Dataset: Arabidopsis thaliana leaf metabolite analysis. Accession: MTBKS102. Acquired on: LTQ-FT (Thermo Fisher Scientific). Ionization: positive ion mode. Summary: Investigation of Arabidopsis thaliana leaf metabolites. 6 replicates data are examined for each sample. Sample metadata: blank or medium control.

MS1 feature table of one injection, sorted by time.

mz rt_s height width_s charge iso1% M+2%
811.388 10 7.7e3 9 - - -
810.364 16 6.0e3 6 - - -
609.328 16 3.9e3 4 - - -
1118.726 17 7.9e3 4 - - -
1120.676 17 5.4e3 4 - - -
608.268 19 1.2e4 13 - - -
819.418 19 7.5e3 6 - - -
269.948 19 7.0e3 6 - - -
570.325 20 1.5e4 14 - - -
609.250 20 7.0e3 6 - - -
1124.626 25 8.6e3 18 - - -
811.390 27 9.9e3 15 - - -
1102.500 27 5.9e3 6 - - -
821.406 33 1.1e4 21 - - -
810.365 33 8.2e3 12 - - -
307.996 33 7.5e3 19 - - -
1103.656 33 6.1e3 6 - - -
625.277 34 8.8e3 9 - - -
609.312 34 5.9e3 20 - - -
311.001 35 1.2e4 12 - - -
222.948 35 3.2e3 8 - - -
1121.175 36 1.3e4 12 2 86 -
1255.511 36 1.1e4 12 - - -
235.181 37 3.9e3 8 - - -
1185.654 38 7.0e3 8 - - -
609.183 38 3.6e3 8 - - -
810.864 41 5.6e3 8 - - -
570.828 42 1.2e4 12 - - -
609.249 42 6.4e3 8 - - -
830.394 43 1.3e4 19 - - -
1126.691 44 8.8e3 7 - - -
1141.658 49 2.0e4 39 - - -
821.406 51 1.6e4 33 2 80 -
311.001 52 7.5e3 4 - - -
311.996 55 1.4e4 5 - - -
1001.891 55 1.3e4 18 2 140 -
1123.625 56 1.2e4 75 1 89 -
819.417 56 8.4e3 7 - - -
265.954 57 1.9e4 7 - - -
1118.722 57 1.1e4 34 - - -
983.418 57 8.7e3 18 - - -
609.248 60 4.3e3 10 - - -
982.916 61 7.9e3 13 - - -
267.952 64 4.0e3 8 - - -
310.000 66 1.2e4 9 - - -
222.948 66 6.8e3 8 - - -
810.466 66 5.1e3 11 - - -
1139.599 68 7.5e3 8 - - -
1126.687 69 1.0e4 13 - - -
311.001 69 9.0e3 8 - - -
625.276 69 7.5e3 15 - - -
609.328 69 2.9e3 8 - - -
819.415 70 1.4e4 5 - - -
1142.661 70 1.1e4 8 - - -
224.945 70 9.9e3 8 - - -
1103.648 70 6.1e3 9 - - -
309.993 71 4.2e3 13 - - -
609.226 71 4.1e3 7 - - -
609.309 78 5.6e3 24 - - -
610.268 79 1.0e4 12 - - -
280.006 79 7.4e3 10 - - -
570.828 81 1.4e4 18 - - -
821.909 81 7.4e3 7 - - -
1361.766 81 5.5e3 14 - - -
1119.729 82 9.8e3 15 - - -
1001.893 83 9.9e3 7 - - -
609.236 83 3.4e3 6 - - -
608.268 84 1.3e4 44 - - -
821.407 84 8.3e3 13 - - -
311.996 85 9.0e3 7 - - -
810.968 86 5.3e3 13 - - -
808.407 88 1.3e4 33 - - -
830.393 88 1.1e4 18 - - -
1103.653 88 5.0e3 10 - - -
812.422 90 1.2e4 42 - - -
1118.724 90 1.1e4 7 - - -
1126.692 90 1.0e4 7 - - -
1002.391 90 9.6e3 6 - - -
553.931 91 1.6e4 8 - - -
626.346 91 8.4e3 15 - - -
307.996 96 9.7e3 7 - - -
611.273 96 7.6e3 7 - - -
1120.668 97 1.4e4 12 - - -
811.389 97 1.0e4 53 - - -
309.993 97 6.1e3 16 - - -
309.004 103 1.0e4 12 - - -
609.312 103 4.6e3 7 - - -
821.908 105 1.1e4 10 - - -
1185.648 106 1.9e4 4 - - -
808.406 106 1.6e4 18 - - -
1361.764 110 1.0e4 7 - - -
1118.722 110 9.2e3 9 - - -
1121.673 111 1.8e4 9 - - -
1361.260 111 1.6e4 6 - - -
1123.622 111 1.5e4 6 - - -
308.003 111 1.2e4 8 - - -
224.945 115 6.7e3 8 - - -
1120.672 116 1.7e4 5 - - -
1126.686 116 1.4e4 13 - - -
1185.648 117 1.0e4 7 - - -
